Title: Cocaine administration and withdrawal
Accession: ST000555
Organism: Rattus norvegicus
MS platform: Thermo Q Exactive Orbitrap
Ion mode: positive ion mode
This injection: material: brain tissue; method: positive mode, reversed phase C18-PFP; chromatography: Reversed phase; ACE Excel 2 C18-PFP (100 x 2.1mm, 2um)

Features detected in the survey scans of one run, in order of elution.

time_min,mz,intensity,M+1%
0.50,146.2,9.3e5,-
0.51,154.8,1.4e5,-
0.53,178.9,2.2e5,-
0.53,138.2,2.1e5,-
0.54,136.9,7.3e5,-
0.54,220.8,4.2e5,23
0.54,219.9,3.7e5,-
0.54,232.8,1.5e5,-
0.54,121.0,1.5e5,-
0.54,246.8,1.4e5,-
0.55,123.0,8.0e6,14
0.55,150.9,4.0e6,15
0.55,218.8,1.3e6,-
0.55,105.1,1.3e6,14
0.55,138.9,5.3e5,5
0.55,166.9,5.2e5,-
0.55,89.2,4.5e5,-
0.55,164.9,4.3e5,-
0.55,133.0,4.0e5,14
0.55,166.2,2.9e5,-
0.55,119.1,2.2e5,-
0.55,162.9,2.0e5,-
0.55,234.7,1.6e5,22
0.55,164.3,1.3e5,-
0.56,103.3,9.1e5,-
0.57,147.2,3.9e6,7
0.61,168.9,6.6e5,-
0.61,191.0,4.8e5,5
0.61,107.1,4.7e5,-
0.61,207.0,3.0e5,-
0.61,274.9,2.6e5,-
0.61,185.1,2.4e5,-
0.61,259.0,2.1e5,-
0.61,342.8,1.9e5,-
0.61,290.9,1.7e5,-
0.61,358.9,1.7e5,-
0.61,426.8,1.6e5,-
0.61,326.9,1.4e5,-
0.61,494.7,1.4e5,16
0.62,194.1,3.2e5,-
0.62,178.2,1.4e5,-
0.62,189.2,1.4e5,-
0.63,156.1,1.4e6,8
0.63,213.2,3.7e5,-
0.63,197.2,1.8e5,-
0.63,128.2,1.7e5,-
0.63,175.2,6.4e6,9
0.63,266.2,2.9e5,-
0.63,164.1,1.3e5,-
0.64,104.2,2.3e7,6
0.64,224.1,3.1e5,9
0.65,178.9,5.5e5,-
0.65,215.0,3.2e5,-
0.65,151.1,3.0e5,-
0.65,133.2,1.6e5,-
0.65,90.1,2.3e7,4
0.65,184.1,9.5e5,-
0.65,216.1,5.9e5,9
0.65,134.2,1.7e5,-
0.65,208.9,1.5e5,19
0.66,258.1,5.2e6,10
0.66,120.1,2.4e6,-
0.66,277.0,7.7e5,10
0.66,270.0,3.9e5,15
0.66,276.2,1.8e5,-
0.66,148.1,9.6e6,6
0.66,162.2,4.1e6,10
0.66,327.5,2.8e5,-
0.66,132.2,2.4e5,-
0.66,306.9,2.2e5,-
0.66,291.2,1.5e5,20
0.66,299.9,1.3e5,-
0.67,198.2,6.9e5,-
0.67,334.7,6.3e5,9
0.67,327.7,2.9e5,17
0.68,121.2,5.3e5,12
0.68,252.1,3.6e5,13
0.68,166.1,1.3e6,8
0.68,169.2,5.3e5,-
0.68,248.1,1.8e5,-
0.68,349.9,1.6e5,22
0.69,285.9,1.4e6,8
0.69,118.2,8.7e5,13
0.69,170.1,5.2e5,11
0.69,205.2,2.6e5,15
0.69,465.7,1.8e5,20
0.69,188.0,1.6e5,-
0.69,472.8,1.4e5,25
0.70,278.9,9.9e5,8
0.70,180.9,1.6e5,-
0.71,285.4,3.5e5,-
0.71,282.1,2.6e5,-
0.71,197.0,1.4e5,-
0.71,191.1,1.4e6,5
0.71,440.8,1.1e6,14
0.71,146.2,6.8e5,-
0.71,99.1,4.6e5,-
0.71,153.0,3.2e5,-
0.71,310.1,3.1e5,11
0.71,173.1,2.7e5,-
